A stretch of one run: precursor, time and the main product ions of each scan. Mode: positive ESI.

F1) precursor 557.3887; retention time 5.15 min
LARGE, >50%	125.0941, 555.3397, 167.0833, 289.1743, 207.1388, 227.1248, 555.3052, 109.1014, 133.0970, 228.1274, 209.1252, 353.2048, 171.1003, 193.1204, 313.2038, 179.1044, 199.1055, 175.1149

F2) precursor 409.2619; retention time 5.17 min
LARGE, >50%	209.0762, 145.0991, 407.2843, 165.0725, 143.0923, 153.0678, 227.0571, 282.2076, 57.0191, 107.0876, 189.1258, 130.8378, 260.9374, 277.1197, 99.0422, 131.0813, 151.1206, 203.1031

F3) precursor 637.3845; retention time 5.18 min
MEDIUM, 10-50%	322.2083, 409.2187, 419.2318, 125.0942, 147.0802, 451.2252, 227.1277, 239.1286, 581.2575, 521.2328, 123.0795, 97.1006, 237.1090
LARGE, >50%	635.3782, 321.2008, 449.2129, 449.2593, 135.0814

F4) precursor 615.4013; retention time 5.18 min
MEDIUM, 10-50%	153.0903, 427.2378, 321.2039, 239.1234, 409.2220, 441.2491, 105.0678, 211.0989, 163.1151, 612.3466, 613.3044, 225.1085, 245.1396, 149.0993, 125.0983
LARGE, >50%	227.1292, 613.3403, 171.1015

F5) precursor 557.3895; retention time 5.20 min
MEDIUM, 10-50%	153.0944, 542.3338, 159.1222, 343.1884, 223.1013, 355.2123, 367.2242
LARGE, >50%	555.3450, 125.0945, 269.1624, 123.0775, 97.1006, 245.1396, 171.1019, 193.1217, 403.1913, 109.0647, 227.1199

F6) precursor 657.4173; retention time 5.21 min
MEDIUM, 10-50%	107.0849, 133.1018, 153.0926, 453.2458, 639.3301, 173.0919, 333.2066, 228.1303, 123.0806, 397.2154, 470.2372, 415.2304, 137.0606, 419.2461
LARGE, >50%	227.1275, 469.2424, 171.1022, 125.0952

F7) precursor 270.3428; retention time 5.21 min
SMALL, <10%	219.0746, 161.1355, 103.0501, 76.9182, 202.0224, 185.0894, 211.9403, 116.0871, 63.9719, 151.0063, 186.0866, 91.0586, 105.0766, 149.0623, 193.1648, 207.2278
MEDIUM, 10-50%	156.1756
LARGE, >50%	158.1908

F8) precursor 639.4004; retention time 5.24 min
MEDIUM, 10-50%	125.0948, 437.2144, 452.2312, 637.3477, 225.1103, 438.2243, 637.3981, 121.1005, 453.2394, 203.1270, 139.1151, 335.2282, 251.1539, 241.1445, 209.0743
LARGE, >50%	451.2310, 227.1274, 211.0932

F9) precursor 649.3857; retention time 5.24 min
MEDIUM, 10-50%	250.1134, 145.1002, 125.0961, 335.2192, 245.1535, 333.1697, 423.1937, 175.1111, 213.1096, 189.1303, 227.1301, 475.2343
LARGE, >50%	649.3909, 249.1089, 647.4210, 647.3738, 461.2186, 433.2661

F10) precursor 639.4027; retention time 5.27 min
MEDIUM, 10-50%	177.0994, 451.2344, 93.0657, 125.0992, 359.1720, 227.1276, 135.1144, 107.1012, 165.0937, 245.0803, 245.1394, 239.1581, 551.3599, 151.1102, 155.1068, 210.1211
LARGE, >50%	637.3472, 639.4102

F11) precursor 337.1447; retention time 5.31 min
MEDIUM, 10-50%	147.9780, 94.0023, 91.0547, 109.1056, 162.0081, 179.0005, 205.0123, 108.0075, 107.0610, 101.9910
LARGE, >50%	337.1449, 160.9916, 149.0558, 182.9942, 215.0229, 319.2223, 105.0347, 68.9429

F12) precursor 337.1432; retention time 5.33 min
LARGE, >50%	147.9841, 160.9879, 256.7815, 116.9992, 105.0353, 198.0228, 237.1325, 192.1790, 241.1239, 161.9884, 225.9378, 200.1074, 147.0754, 201.0114, 177.1310, 197.0155, 168.1051, 227.1800

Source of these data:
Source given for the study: LapTop
Mass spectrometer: maXis
Study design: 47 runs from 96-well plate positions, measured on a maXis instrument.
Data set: LapTop v2
